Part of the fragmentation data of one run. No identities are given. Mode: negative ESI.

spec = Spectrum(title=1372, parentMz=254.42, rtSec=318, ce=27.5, mzs=[254.38, 234.32, 211.21, 197.27, 233.35, 237.99, 235.23, 239.01], intensities=[100, 55, 21, 11, 8, 7, 5, 1])

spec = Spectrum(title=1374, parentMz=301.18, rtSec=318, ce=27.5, mzs=[257.23, 203.21, 283.19], intensities=[100, 5, 4])

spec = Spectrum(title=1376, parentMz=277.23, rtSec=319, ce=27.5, mzs=[233.16, 259.25, 234.26, 179.15, 260.33, 257.21, 275.26], intensities=[100, 27, 6, 5, 3, 3, 3])

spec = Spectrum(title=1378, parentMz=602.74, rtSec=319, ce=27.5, mzs=[301.13, 277.22, 257.29, 302.32, 278.18, 258.19, 203.16, 583.24, 323.07], intensities=[100, 85, 28, 16, 16, 9, 5, 3, 2])

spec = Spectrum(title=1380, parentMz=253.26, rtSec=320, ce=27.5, mzs=[253.16, 235.24, 236.36, 96.87, 217.27, 111.25, 234.10, 141.13], intensities=[100, 34, 7, 2, 1, 1, 1, 1])

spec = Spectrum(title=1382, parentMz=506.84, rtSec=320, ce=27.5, mzs=[279.23, 489.35, 505.31, 488.40, 466.42, 477.76, 351.01, 441.66, 487.60, 311.40, 283.31, 281.21, 252.09, 366.50, 463.28, 428.90, 335.55, 465.65, 462.64, 255.34, 443.27, 376.31, 264.98, 495.42, 365.22, 380.26, 259.22, 475.71, 273.08, 333.37, 432.55, 353.48, 152.99, 503.40, 237.40, 373.53], intensities=[100, 58, 52, 34, 33, 32, 30, 24, 23, 17, 16, 16, 15, 13, 13, 12, 11, 11, 11, 10, 10, 10, 9, 9, 9, 8, 8, 7, 7, 6, 6, 6, 6, 6, 6, 6])

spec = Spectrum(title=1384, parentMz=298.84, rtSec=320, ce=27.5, mzs=[253.17, 281.24, 184.25, 183.40, 163.12, 295.39, 197.11, 255.11, 242.14, 266.39, 296.37, 282.88, 282.01, 283.56, 204.99, 215.16, 227.37, 185.81, 268.99, 176.97, 267.54, 280.35, 185.14, 213.12, 207.07, 226.25, 251.17, 285.13, 189.51, 229.25, 214.38, 198.03, 241.08, 255.95, 219.04, 157.12], intensities=[100, 42, 28, 25, 22, 16, 13, 12, 12, 11, 10, 10, 10, 9, 9, 8, 8, 7, 7, 6, 6, 6, 6, 6, 5, 5, 5, 5, 4, 4, 4, 4, 4, 4, 4, 4])

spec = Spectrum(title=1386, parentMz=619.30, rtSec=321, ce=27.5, mzs=[303.21, 439.24, 315.00, 240.99, 304.20, 440.23, 259.19, 316.13, 222.98, 333.03], intensities=[100, 62, 46, 30, 16, 11, 10, 5, 4, 3])

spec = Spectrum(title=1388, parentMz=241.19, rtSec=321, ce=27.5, mzs=[241.18, 223.27, 224.40, 197.04], intensities=[100, 13, 1, 1])

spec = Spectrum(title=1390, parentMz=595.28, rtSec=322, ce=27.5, mzs=[279.23, 415.17, 315.04, 240.93, 280.26, 416.33, 222.91, 316.15, 242.01], intensities=[100, 66, 45, 40, 15, 9, 4, 3, 2])

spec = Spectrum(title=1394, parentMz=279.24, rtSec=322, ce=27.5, mzs=[261.20, 262.18, 259.20, 279.20, 243.25], intensities=[100, 9, 4, 3, 3])

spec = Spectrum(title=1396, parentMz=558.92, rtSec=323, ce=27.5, mzs=[427.38, 457.33, 428.28, 523.38, 526.27, 501.57, 495.63, 497.43, 500.50, 522.43, 330.32, 524.46, 508.51, 538.42], intensities=[100, 12, 9, 4, 4, 4, 4, 3, 3, 3, 2, 2, 2, 2])

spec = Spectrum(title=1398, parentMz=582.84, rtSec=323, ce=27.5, mzs=[279.18, 280.28, 281.34], intensities=[100, 19, 3])

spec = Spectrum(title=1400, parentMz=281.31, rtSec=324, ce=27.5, mzs=[262.18, 263.17, 260.07], intensities=[100, 5, 4])

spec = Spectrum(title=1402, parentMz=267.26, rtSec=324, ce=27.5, mzs=[267.26, 249.27, 250.21, 81.00, 95.16, 124.63, 83.07, 168.99], intensities=[100, 81, 9, 4, 3, 2, 2, 2])

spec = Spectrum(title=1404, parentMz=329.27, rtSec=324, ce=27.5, mzs=[285.20, 231.15, 311.23, 286.25, 251.29], intensities=[100, 8, 5, 3, 3])

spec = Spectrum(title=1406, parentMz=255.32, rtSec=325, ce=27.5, mzs=[255.23, 237.26, 238.19], intensities=[100, 15, 2])

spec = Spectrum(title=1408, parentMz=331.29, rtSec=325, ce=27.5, mzs=[286.30, 313.29, 314.23, 285.53, 312.56, 287.27, 232.24, 231.26, 331.25], intensities=[100, 61, 18, 11, 11, 10, 6, 3, 2])

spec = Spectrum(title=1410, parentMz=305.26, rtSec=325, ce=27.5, mzs=[261.20, 287.33, 262.24, 207.15, 288.38, 303.16, 286.61, 285.48], intensities=[100, 31, 12, 7, 5, 4, 4, 3])

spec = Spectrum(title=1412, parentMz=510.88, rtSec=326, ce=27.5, mzs=[281.31, 226.92, 282.51, 424.27, 283.33, 479.30, 411.34, 492.58, 420.90, 423.39, 437.56, 496.66, 497.42, 493.48, 480.23, 466.46, 309.51, 295.18, 448.07, 271.19, 478.29, 468.62, 342.31, 153.06, 254.63, 284.10, 443.72, 149.23, 311.40, 288.23, 289.14, 167.77, 247.66, 510.58, 266.10, 244.71], intensities=[100, 66, 63, 54, 38, 30, 21, 17, 17, 17, 17, 17, 14, 14, 13, 13, 13, 12, 12, 11, 10, 10, 10, 8, 8, 7, 7, 7, 6, 5, 5, 5, 5, 5, 4, 4])

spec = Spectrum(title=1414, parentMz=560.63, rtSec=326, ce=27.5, mzs=[427.41, 428.44, 279.21, 429.32, 297.27, 255.16, 281.14, 280.32, 298.47, 303.14, 543.57, 517.20], intensities=[100, 44, 23, 11, 9, 8, 6, 5, 3, 3, 3, 3])

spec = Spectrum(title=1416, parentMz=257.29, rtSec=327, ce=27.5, mzs=[238.22, 257.33, 239.37, 240.25, 214.20], intensities=[100, 74, 11, 6, 2])

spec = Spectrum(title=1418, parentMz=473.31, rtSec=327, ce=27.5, mzs=[473.33, 457.30, 205.17, 458.31, 267.12, 443.36, 459.33, 206.13, 416.24, 444.37, 401.18, 268.13], intensities=[100, 82, 76, 67, 17, 14, 13, 12, 5, 4, 3, 3])

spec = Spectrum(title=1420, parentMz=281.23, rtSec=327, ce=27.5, mzs=[281.28, 263.24, 264.02, 94.90, 183.13, 127.03], intensities=[100, 40, 3, 1, 1, 1])

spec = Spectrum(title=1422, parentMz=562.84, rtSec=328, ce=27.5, mzs=[532.59, 533.59, 519.56, 325.37, 427.53, 429.32, 428.61, 307.22, 545.52, 500.39, 310.35, 297.42, 365.44, 364.54, 409.17, 469.57, 544.53, 447.17, 311.12, 421.51, 389.31, 282.53, 352.34, 339.63, 274.15, 530.40, 382.94, 517.59, 336.54, 518.95, 338.62, 548.41, 499.39, 199.18, 316.33, 459.74], intensities=[100, 64, 64, 56, 44, 34, 28, 24, 24, 18, 17, 11, 10, 10, 10, 9, 8, 8, 7, 7, 6, 6, 6, 6, 6, 5, 5, 5, 5, 4, 4, 4, 4, 3, 3, 3])

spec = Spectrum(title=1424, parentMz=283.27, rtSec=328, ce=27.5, mzs=[264.24, 265.44, 283.45, 143.11, 197.82, 246.15, 169.83, 196.12], intensities=[100, 31, 23, 6, 5, 2, 2, 2])

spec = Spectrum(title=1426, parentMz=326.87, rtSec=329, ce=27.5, mzs=[309.20, 184.07, 182.94, 311.32, 185.05, 283.15, 281.29, 327.16, 310.04, 298.52, 299.45, 213.19, 323.36, 295.30, 293.33, 312.12, 307.25, 169.96, 198.27, 185.80, 324.33, 172.03, 291.40, 270.44, 199.05, 148.94, 174.98, 263.14, 170.96, 280.37, 313.43], intensities=[100, 43, 32, 23, 21, 20, 19, 10, 8, 7, 7, 6, 5, 5, 5, 5, 5, 5, 4, 4, 4, 4, 3, 3, 3, 3, 3, 2, 2, 2, 2])

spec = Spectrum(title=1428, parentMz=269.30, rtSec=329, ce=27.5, mzs=[269.30, 251.23, 252.10, 239.02], intensities=[100, 48, 20, 1])

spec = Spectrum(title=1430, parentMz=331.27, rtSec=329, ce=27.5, mzs=[313.24, 287.28, 314.29, 288.26, 233.26, 331.33, 295.28], intensities=[100, 77, 25, 15, 10, 6, 2])

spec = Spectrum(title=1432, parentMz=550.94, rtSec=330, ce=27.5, mzs=[520.70, 281.23, 269.16, 531.79, 326.16, 520.07, 282.25, 506.55, 489.24, 478.38, 255.36, 295.42, 533.47, 518.44, 297.18, 532.55, 477.19, 521.61, 487.45, 463.43, 549.25, 327.55, 452.32, 509.77, 203.01, 417.42, 534.35, 326.93, 459.32, 311.36, 419.60, 461.77, 366.64, 507.87, 267.30, 493.43], intensities=[100, 73, 64, 55, 53, 42, 42, 42, 41, 38, 36, 35, 35, 34, 32, 32, 30, 29, 27, 27, 27, 25, 25, 24, 21, 20, 20, 18, 18, 17, 16, 15, 15, 15, 14, 14])

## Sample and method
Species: Rattus norvegicus
Instrument: Thermo Q Exactive Orbitrap
Study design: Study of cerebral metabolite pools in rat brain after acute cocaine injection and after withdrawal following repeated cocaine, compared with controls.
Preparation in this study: Brain hemisphere flash frozen in liquid nitrogen; reversed phase ACE Excel 2 C18-PFP column (100 x 2.1 mm, 2 um); Thermo Q Exactive Orbitrap, positive and negative modes.
Method: negative mode, reversed phase C18-PFP
Material: brain tissue
Run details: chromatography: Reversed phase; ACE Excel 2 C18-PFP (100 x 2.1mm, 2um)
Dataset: Cocaine administration and withdrawal
